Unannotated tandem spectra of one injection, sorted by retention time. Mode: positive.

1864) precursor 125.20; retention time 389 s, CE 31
               m/e  RelativeIntensity
-------------------------------------
             93.06                 11
            107.04                100
            125.01                 10

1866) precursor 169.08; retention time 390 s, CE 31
               m/e  RelativeIntensity
-------------------------------------
            107.18                  8
            109.18                  8
            122.14                  4
            123.14                 18
            137.01                 34
            140.09                  6
            141.12                 42
            150.22                 14
            151.10                100
            152.11                  8

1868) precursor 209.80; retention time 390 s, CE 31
               m/e  RelativeIntensity
-------------------------------------
            139.01                  9
            162.98                 13
            163.98                  7
            167.11                  8
            177.96                100
            182.08                  4
            191.09                  5
            192.08                  7

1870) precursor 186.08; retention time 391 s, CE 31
               m/e  RelativeIntensity
-------------------------------------
            110.11                 88
            139.10                 16
            140.10                 14
            143.01                 14
            153.97                 25
            157.07                 25
            167.05                100
            168.09                 50
            169.04                 92
            170.09                 65

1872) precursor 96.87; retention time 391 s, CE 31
               m/e  RelativeIntensity
-------------------------------------
             55.24                  7
             69.03                 50
             79.13                100
             88.14                  5
             97.19                  3

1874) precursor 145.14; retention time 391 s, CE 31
               m/e  RelativeIntensity
-------------------------------------
             85.10                 42
             99.08                 23
            127.06                100

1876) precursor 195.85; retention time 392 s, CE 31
               m/e  RelativeIntensity
-------------------------------------
            163.97                100

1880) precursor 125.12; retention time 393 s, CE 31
               m/e  RelativeIntensity
-------------------------------------
             93.06                 11
            107.03                100
            124.99                 10

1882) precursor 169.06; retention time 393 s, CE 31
               m/e  RelativeIntensity
-------------------------------------
            107.19                  8
            109.21                  5
            122.32                  4
            123.10                 14
            137.08                 23
            140.28                  9
            141.17                 39
            150.21                 14
            151.08                100
            152.12                  8

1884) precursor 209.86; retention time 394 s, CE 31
               m/e  RelativeIntensity
-------------------------------------
            139.20                  6
            163.03                 12
            164.03                  7
            167.07                  7
            177.87                100
            191.09                  4
            192.07                  4

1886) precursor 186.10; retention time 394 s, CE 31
               m/e  RelativeIntensity
-------------------------------------
            110.09                 84
            123.17                 14
            139.18                 20
            140.13                 13
            153.98                 17
            157.12                 19
            167.06                100
            168.23                 55
            169.07                 75
            170.01                 48

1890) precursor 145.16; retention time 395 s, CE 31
               m/e  RelativeIntensity
-------------------------------------
             85.13                 42
             99.10                 23
            127.03                100

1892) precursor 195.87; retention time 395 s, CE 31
               m/e  RelativeIntensity
-------------------------------------
            164.08                100

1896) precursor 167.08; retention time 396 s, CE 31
               m/e  RelativeIntensity
-------------------------------------
            107.11                  6
            120.13                 18
            121.17                 35
            123.08                  7
            134.14                  9
            134.99                100
            138.09                 12
            139.17                 15
            148.19                  9
            149.06                 38

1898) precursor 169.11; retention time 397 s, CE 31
               m/e  RelativeIntensity
-------------------------------------
            107.12                  8
            109.17                  6
            123.20                 14
            137.00                 18
            140.27                  5
            141.13                 37
            149.09                  4
            150.22                 12
            151.16                100
            152.17                  6

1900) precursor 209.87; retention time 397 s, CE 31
               m/e  RelativeIntensity
-------------------------------------
            139.11                  8
            163.05                 11
            164.04                  7
            167.12                  6
            177.95                100
            191.12                  4
            192.06                  4

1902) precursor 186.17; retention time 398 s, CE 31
               m/e  RelativeIntensity
-------------------------------------
            110.07                 91
            123.09                 20
            139.14                 16
            142.88                 27
            154.07                 20
            157.10                 27
            167.07                 95
            168.24                 65
            169.09                100
            170.08                 88

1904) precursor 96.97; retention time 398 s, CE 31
               m/e  RelativeIntensity
-------------------------------------
             55.08                  5
             69.18                  8
             79.09                100

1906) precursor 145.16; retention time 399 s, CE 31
               m/e  RelativeIntensity
-------------------------------------
             85.10                 45
             99.10                 25
            127.04                100

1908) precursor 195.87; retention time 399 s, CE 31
               m/e  RelativeIntensity
-------------------------------------
            163.97                100

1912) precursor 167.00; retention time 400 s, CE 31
               m/e  RelativeIntensity
-------------------------------------
            120.13                 30
            121.18                 49
            123.12                 12
            125.16                  7
            134.05                 15
            134.96                100
            138.17                 24
            139.08                 25
            148.11                 18
            149.14                 57

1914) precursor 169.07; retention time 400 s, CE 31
               m/e  RelativeIntensity
-------------------------------------
            107.09                  7
            109.24                  6
            122.12                  4
            123.20                 15
            137.02                 15
            140.12                  5
            141.12                 47
            150.21                 14
            151.10                100
            152.21                  6

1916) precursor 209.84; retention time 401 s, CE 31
               m/e  RelativeIntensity
-------------------------------------
            139.09                  6
            163.02                 13
            164.06                  7
            167.12                  8
            178.01                100
            182.00                  3
            191.12                  4
            192.08                  6

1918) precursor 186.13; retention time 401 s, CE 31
               m/e  RelativeIntensity
-------------------------------------
            110.13                 84
            123.17                 17
            139.14                 16
            143.02                 15
            151.11                 13
            157.11                 19
            167.11                100
            168.08                 55
            169.00                 94
            170.06                 77

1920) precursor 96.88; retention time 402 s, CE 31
               m/e  RelativeIntensity
-------------------------------------
             55.17                  3
             69.12                  8
             79.01                100

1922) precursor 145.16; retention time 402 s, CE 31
               m/e  RelativeIntensity
-------------------------------------
             85.13                 42
             99.05                 27
            127.03                100

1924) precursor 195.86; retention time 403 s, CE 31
               m/e  RelativeIntensity
-------------------------------------
            164.12                100

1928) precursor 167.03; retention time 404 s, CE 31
               m/e  RelativeIntensity
-------------------------------------
            120.11                 44
            121.09                 64
            123.23                 14
            134.10                 13
            134.93                100
            138.08                 25
            139.08                 31
            148.01                 17
            149.04                 76
            150.14                 11

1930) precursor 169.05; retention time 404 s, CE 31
               m/e  RelativeIntensity
-------------------------------------
            107.17                  6
            109.09                  6
            122.25                  3
            123.16                 15
            136.99                 12
            140.17                  5
            141.12                 44
            150.22                 12
            151.09                100
            152.18                  6

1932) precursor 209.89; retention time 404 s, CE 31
               m/e  RelativeIntensity
-------------------------------------
            139.08                  7
            163.06                 12
            164.09                  8
            167.12                  7
            177.89                100
            191.14                  4
            192.10                  5

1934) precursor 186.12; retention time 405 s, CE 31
               m/e  RelativeIntensity
-------------------------------------
            110.16                 81
            120.07                 18
            123.15                 17
            139.10                 16
            142.88                 23
            157.12                 23
            167.06                 95
            168.24                 64
            169.10                 92
            170.01                100

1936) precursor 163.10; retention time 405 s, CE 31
               m/e  RelativeIntensity
-------------------------------------
             89.09                 26
            107.10                 81
            117.12                 15
            118.00                 24
            119.07                  6
            129.96                  8
            131.03                 12
            131.98                100
            133.95                 62
            145.07                 22

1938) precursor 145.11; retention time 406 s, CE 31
               m/e  RelativeIntensity
-------------------------------------
             85.11                 47
             86.20                  3
             99.11                 23
            127.09                100

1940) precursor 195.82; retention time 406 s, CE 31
               m/e  RelativeIntensity
-------------------------------------
            163.94                100
            178.03                  4

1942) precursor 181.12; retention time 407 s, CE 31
               m/e  RelativeIntensity
-------------------------------------
            133.15                 54
            134.16                 86
            135.11                 24
            148.95                100
            152.11                  6
            153.09                  3
            162.12                  9
            163.07                 17
            164.11                  5

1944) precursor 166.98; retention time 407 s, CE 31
               m/e  RelativeIntensity
-------------------------------------
            120.13                 57
            121.10                 83
            123.09                 19
            125.15                 11
            133.95                 12
            134.94                 68
            137.99                 30
            139.13                 35
            148.09                 23
            149.05                100

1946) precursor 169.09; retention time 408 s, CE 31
               m/e  RelativeIntensity
-------------------------------------
            107.11                  6
            109.24                  6
            123.14                 16
            126.13                  3
            137.09                  7
            140.24                  8
            141.11                 45
            150.24                 13
            151.09                100
            152.15                  6

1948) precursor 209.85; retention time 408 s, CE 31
               m/e  RelativeIntensity
-------------------------------------
            139.14                 10
            163.08                 16
            164.04                  8
            167.16                  9
            177.97                100
            182.03                  4
            191.10                  7
            192.07                  7

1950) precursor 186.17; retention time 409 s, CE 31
               m/e  RelativeIntensity
-------------------------------------
            110.09                 77
            123.17                 19
            139.11                 14
            140.23                 13
            143.03                 16
            157.01                 18
            167.10                 78
            168.25                 56
            169.09                 81
            170.00                100

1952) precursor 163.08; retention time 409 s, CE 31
               m/e  RelativeIntensity
-------------------------------------
             89.08                 29
            101.10                  8
            107.15                100
            117.11                 21
            118.08                 18
            118.99                  7
            131.09                 16
            132.04                 77
            133.91                 46
            145.07                 25

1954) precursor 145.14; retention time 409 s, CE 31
               m/e  RelativeIntensity
-------------------------------------
             85.11                 48
             86.11                  3
             99.12                 23
            127.03                100

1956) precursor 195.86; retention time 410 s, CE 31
               m/e  RelativeIntensity
-------------------------------------
            163.92                100
            177.09                  5
            178.06                  6

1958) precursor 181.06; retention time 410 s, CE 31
               m/e  RelativeIntensity
-------------------------------------
            132.22                  3
            133.17                 57
            134.15                100
            135.13                 27
            148.98                 59
            152.07                 10
            153.06                  4
            162.05                 10
            163.03                 21
            164.14                  4

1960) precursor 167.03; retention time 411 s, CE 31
               m/e  RelativeIntensity
-------------------------------------
            105.12                 10
            107.14                 10
            120.07                 54
            121.16                 92
            123.14                 19
            134.98                 51
            138.09                 24
            139.11                 34
            148.05                 21
            149.12                100

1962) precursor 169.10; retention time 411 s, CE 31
               m/e  RelativeIntensity
-------------------------------------
            107.13                  8
            109.17                  7
            123.14                 18
            137.06                  5
            140.09                  5
            141.12                 48
            150.25                 15
            151.06                100
            152.16                  6

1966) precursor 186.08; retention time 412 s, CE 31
               m/e  RelativeIntensity
-------------------------------------
            110.08                 74
            120.01                 13
            123.14                 17
            139.14                 16
            143.11                 20
            157.08                 22
            167.08                 86
            168.22                 55
            169.10                 68
            170.00                100

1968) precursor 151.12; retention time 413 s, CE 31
               m/e  RelativeIntensity
-------------------------------------
             89.17                  8
             93.08                 10
            105.16                  7
            107.12                100
            109.16                 52
            122.10                 14
            123.12                 72
            131.92                 92
            133.04                 69
            134.12                  6

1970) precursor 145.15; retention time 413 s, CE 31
               m/e  RelativeIntensity
-------------------------------------
             85.14                 51
             86.18                  3
             99.10                 24
            103.13                  3
            127.01                100

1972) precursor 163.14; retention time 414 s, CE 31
               m/e  RelativeIntensity
-------------------------------------
             89.15                 27
            107.06                100
            117.10                 22
            117.99                 22
            131.06                 10
            131.98                 98
            133.92                 60
            135.09                  9
            145.06                 27
            146.00                 15

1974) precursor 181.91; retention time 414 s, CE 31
               m/e  RelativeIntensity
-------------------------------------
            133.11                 44
            134.13                100
            135.13                 38
            136.13                  5
            149.01                 10
            153.06                  4
            154.16                  8
            162.02                  3
            163.14                  9
            164.05                 15

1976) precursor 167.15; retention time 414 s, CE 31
               m/e  RelativeIntensity
-------------------------------------
            120.10                 57
            121.12                 97
            123.19                 20
            125.19                 13
            134.98                 20
            138.11                 25
            139.07                 40
            140.19                 12
            148.06                 16
            149.14                100

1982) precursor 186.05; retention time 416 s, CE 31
               m/e  RelativeIntensity
-------------------------------------
            104.09                 14
            110.11                 59
            123.09                 12
            139.13                 18
            142.87                 23
            157.04                 20
            167.13                 82
            168.19                 43
            169.04                 61
            170.00                100

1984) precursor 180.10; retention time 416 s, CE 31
               m/e  RelativeIntensity
-------------------------------------
            132.21                  9
            133.09                 80
            134.14                 83
            135.13                 19
            146.95                  6
            150.92                 48
            152.06                 28
            161.28                 15
            162.05                 52
            163.07                100

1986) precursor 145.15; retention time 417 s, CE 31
               m/e  RelativeIntensity
-------------------------------------
             85.12                 48
             86.12                  4
             99.10                 24
            103.19                  3
            127.05                100

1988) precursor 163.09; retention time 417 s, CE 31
               m/e  RelativeIntensity
-------------------------------------
             89.18                 28
            100.99                  8
            107.15                100
            117.07                 21
            118.01                  8
            131.96                 37
            133.96                 22
            144.08                 10
            145.07                 22
            146.00                 12

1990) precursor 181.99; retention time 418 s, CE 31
               m/e  RelativeIntensity
-------------------------------------
            133.15                 47
            134.15                100
            135.13                 42
            136.10                  7
            148.99                  5
            154.13                  9
            162.02                  3
            163.06                  9
            163.99                 24

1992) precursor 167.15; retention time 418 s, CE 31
               m/e  RelativeIntensity
-------------------------------------
            107.07                 14
            120.15                 53
            121.14                100
            123.09                 18
            134.95                 14
            138.19                 25
            139.18                 42
            148.22                 23
            149.07                 94
            150.14                 16

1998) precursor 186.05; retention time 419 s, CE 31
               m/e  RelativeIntensity
-------------------------------------
            110.07                 59
            120.02                 12
            123.19                 14
            139.13                 16
            142.98                 18
            157.08                 20
            167.07                 68
            168.08                 37
            169.02                 64
            170.00                100

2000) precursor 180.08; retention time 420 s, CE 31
               m/e  RelativeIntensity
-------------------------------------
            132.10                  7
            133.11                 66
            134.15                 57
            135.14                 15
            147.00                  6
            150.96                 45
            152.12                 31
            161.07                 17
            162.04                 56
            163.05                100

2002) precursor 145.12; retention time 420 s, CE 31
               m/e  RelativeIntensity
-------------------------------------
             85.11                 56
             86.18                  4
             99.15                 21
            103.14                  3
            127.03                100

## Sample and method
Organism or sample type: Rattus norvegicus
Instrument: Thermo Q Exactive Orbitrap
Study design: Study of cerebral metabolite pools in rat brain after acute cocaine injection and after withdrawal following repeated cocaine, compared with controls.
Sample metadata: material: brain tissue; method: positive mode, reversed phase C18-PFP; chromatography: Reversed phase; ACE Excel 2 C18-PFP (100 x 2.1mm, 2um)
Study: Cocaine administration and withdrawal
Accession: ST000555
